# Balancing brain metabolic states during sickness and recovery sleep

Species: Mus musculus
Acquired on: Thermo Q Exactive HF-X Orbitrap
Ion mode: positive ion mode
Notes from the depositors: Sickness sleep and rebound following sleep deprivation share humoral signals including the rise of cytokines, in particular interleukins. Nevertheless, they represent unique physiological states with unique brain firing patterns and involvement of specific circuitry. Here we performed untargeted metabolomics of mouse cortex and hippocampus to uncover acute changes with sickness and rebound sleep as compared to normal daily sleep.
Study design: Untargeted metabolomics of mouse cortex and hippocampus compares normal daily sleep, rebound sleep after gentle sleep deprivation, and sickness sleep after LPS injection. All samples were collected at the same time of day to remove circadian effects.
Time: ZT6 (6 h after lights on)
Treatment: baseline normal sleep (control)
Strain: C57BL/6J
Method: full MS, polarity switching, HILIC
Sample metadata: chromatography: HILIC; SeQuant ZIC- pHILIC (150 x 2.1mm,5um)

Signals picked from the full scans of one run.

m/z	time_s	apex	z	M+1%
250.1800	1161	5.9e5	-	-
191.0855	1161	5.6e5	-	-
228.2321	1161	4.0e5	-	-
310.3101	1161	3.5e5	-	-
282.2788	1161	3.5e5	-	-
210.1852	1161	3.0e5	-	-
256.2632	1161	2.7e5	-	-
236.0739	1161	2.6e5	-	-
222.1852	1161	2.6e5	-	-
197.1535	1161	2.3e5	-	-
198.1853	1161	2.2e5	-	-
226.1801	1161	2.1e5	-	-
209.1900	1161	2.0e5	-	-
177.1274	1161	2.0e5	-	-
521.3808	1161	1.6e5	-	-
179.0702	1161	1.6e5	-	-
336.3257	1161	1.5e5	-	-
549.4121	1161	1.5e5	-	-
179.1430	1161	1.5e5	-	-
196.1696	1161	1.4e5	-	-
280.2632	1161	1.3e5	-	-
225.1960	1161	1.3e5	-	-
226.2165	1161	1.2e5	-	-
340.3568	1161	1.2e5	-	-
246.1963	1161	1.2e5	-	-
223.1805	1161	1.1e5	-	-
249.1960	1162	3.8e5	-	-
200.2008	1162	3.8e5	-	-
219.0474	1162	3.2e5	-	-
172.1696	1162	3.1e5	-	-
284.2944	1162	2.8e5	-	-
313.2733	1162	2.5e5	-	-
313.1193	1162	2.2e5	-	-
186.1852	1162	2.2e5	-	-
339.2891	1162	2.1e5	-	-
165.1274	1162	1.8e5	-	-
220.1695	1162	1.8e5	-	-
156.1383	1162	1.8e5	-	-
161.0597	1162	1.7e5	-	-
638.5711	1162	1.5e5	-	-
626.5348	1162	1.5e5	-	-
180.1019	1162	1.3e5	-	-
144.1383	1162	1.2e5	-	-
265.1909	1162	1.1e5	-	-
205.1587	1163	2.6e5	-	-
191.1430	1163	2.3e5	-	-
654.5662	1163	1.7e5	-	-
116.0529	1163	1.6e5	-	-
130.9665	1163	1.3e5	-	-
144.9822	1164	2.5e6	1	4
250.9876	1164	9.4e5	-	-
122.0964	1164	4.9e5	-	-
268.0141	1164	3.2e5	-	-
311.1639	1164	2.3e5	-	-
261.1960	1164	2.0e5	-	-
600.5193	1164	1.8e5	-	-
628.5508	1164	1.8e5	-	-
273.2574	1164	1.2e5	-	-
193.0971	1165	1.8e5	-	-
473.3189	1165	1.2e5	-	-
656.5822	1167	1.5e5	-	-
124.0870	1168	2.0e6	-	-
792.6706	1168	1.4e5	1	52
195.1128	1169	3.9e5	-	-
193.0970	1169	1.6e5	-	-
367.1325	1169	1.3e5	-	-
181.1699	1170	1.5e5	-	-
139.1230	1174	1.2e5	-	-
274.2737	1178	2.3e5	-	-
794.7226	1178	1.7e5	-	-
85.0508	1179	1.3e5	-	-
125.0110	1180	1.6e5	-	-
808.7382	1182	1.4e5	1	63
603.5340	1183	1.2e5	-	-
202.1800	1184	5.2e5	-	-
820.7380	1185	1.4e5	-	-
901.8039	1185	1.4e5	-	-
194.0845	1186	2.1e6	-	-
164.9705	1186	1.5e5	-	-
848.7693	1186	1.4e5	-	-
822.7538	1187	1.8e5	1	58
874.7846	1187	1.7e5	1	61
796.7387	1187	1.3e5	-	-
178.9861	1189	3.2e5	-	-
900.8007	1189	1.8e5	-	-
902.8160	1190	1.4e6	1	61
180.9815	1190	1.3e5	-	-
876.8005	1191	4.0e5	1	68
369.3511	1191	1.5e5	-	-
193.1223	1191	1.4e5	-	-
98.0713	1195	2.3e5	-	-
850.7848	1199	1.6e5	1	60
905.8340	1199	1.3e5	-	-
193.0018	1205	2.6e5	-	-
239.1388	1216	3.0e6	-	-
217.1069	1223	2.4e6	-	-
396.9154	1223	1.2e5	-	-
122.0712	1231	3.8e5	-	-
84.0556	1231	3.4e5	-	-
136.0869	1231	2.6e5	-	-
152.0818	1231	2.2e5	-	-
138.0661	1231	2.1e5	-	-
176.0925	1231	1.1e5	-	-
194.0844	1232	1.4e6	-	-
98.0712	1232	7.1e5	-	-
85.0759	1232	5.9e5	-	-
112.0868	1232	5.5e5	-	-
110.0712	1232	4.4e5	-	-
97.0760	1232	3.5e5	-	-
126.0661	1232	1.8e5	-	-
140.0818	1235	6.5e5	-	-
214.2526	1245	2.3e5	-	-
194.0844	1246	1.3e6	-	-
85.0759	1249	1.2e6	-	-
98.0712	1249	4.3e5	-	-
110.0712	1249	3.5e5	-	-
76.0392	1249	2.1e5	-	-
97.0760	1249	2.1e5	-	-
207.0174	1254	1.5e5	-	-
98.0713	1269	2.7e6	-	-
140.0818	1269	1.9e6	-	-
112.0869	1269	1.4e6	-	-
166.0974	1269	1.4e6	-	-
137.0822	1269	1.4e6	-	-
122.0713	1269	1.3e6	-	-
110.0713	1269	1.1e6	-	-
179.0928	1269	1.1e6	-	-
123.0665	1269	9.5e5	-	-
97.0760	1269	9.2e5	-	-
84.0556	1269	8.9e5	-	-
136.0870	1269	7.9e5	-	-
113.0709	1269	7.4e5	-	-
152.0819	1269	7.0e5	-	-
163.0978	1269	6.3e5	-	-
126.0662	1269	6.2e5	-	-
149.0822	1269	6.1e5	-	-
95.0604	1269	5.7e5	-	-
138.0662	1269	5.6e5	-	-
154.0975	1269	5.6e5	-	-
167.0927	1269	5.0e5	-	-
156.0768	1269	4.5e5	-	-
108.0556	1269	4.1e5	-	-
141.0771	1269	3.8e5	-	-
191.0926	1269	3.8e5	-	-
209.1032	1269	3.7e5	-	-
181.1083	1269	3.7e5	-	-
153.0771	1269	3.6e5	-	-
161.0822	1269	3.6e5	-	-
176.0929	1269	3.6e5	-	-
128.0818	1269	3.5e5	-	-
150.0661	1269	3.1e5	-	-
117.0658	1269	2.9e5	-	-
148.0870	1269	2.8e5	-	-
169.1083	1269	2.6e5	-	-
182.0924	1269	2.4e5	-	-
145.0971	1269	2.3e5	-	-
109.0760	1269	2.3e5	-	-
232.1186	1269	2.3e5	-	-
192.0883	1269	2.0e5	-	-
100.0505	1269	1.9e5	-	-
141.0658	1269	1.9e5	-	-
123.0553	1269	1.8e5	-	-
100.0393	1269	1.7e5	-	-
184.1081	1269	1.7e5	-	-
139.0866	1269	1.4e5	-	-
180.0767	1269	1.4e5	-	-
115.0866	1269	1.3e5	-	-
216.1232	1269	1.3e5	-	-
221.1164	1269	1.1e5	-	-
85.0760	1279	2.2e6	-	-
115.0502	1279	1.3e5	-	-
194.0845	1283	1.6e6	-	-
194.0845	1289	1.6e6	-	-
217.1069	1290	2.5e6	-	-
85.0760	1292	1.7e6	-	-
83.0603	1292	1.7e6	-	-
74.0600	1292	7.2e5	-	-
101.0346	1292	2.1e5	-	-
163.0978	1292	1.7e5	-	-
149.0822	1292	1.3e5	-	-
128.0819	1295	1.5e5	-	-
110.0713	1296	5.4e5	-	-
122.0712	1296	3.6e5	-	-
112.0869	1300	6.2e5	-	-
104.0705	1304	2.5e6	-	-
85.0760	1304	1.7e6	-	-
98.0712	1304	9.3e5	-	-
103.0866	1304	4.3e5	-	-
73.0760	1304	3.6e5	-	-
97.0760	1304	3.5e5	-	-
137.0822	1304	2.1e5	-	-
136.0869	1304	1.9e5	-	-
130.0974	1304	1.2e5	-	-
194.0845	1307	1.7e6	-	-
194.0845	1314	1.8e6	-	-
104.0705	1318	2.3e6	-	-
85.0760	1318	5.7e5	-	-
103.0865	1318	2.7e5	-	-
117.0698	1319	1.3e5	-	-
230.2476	1326	1.5e5	-	-
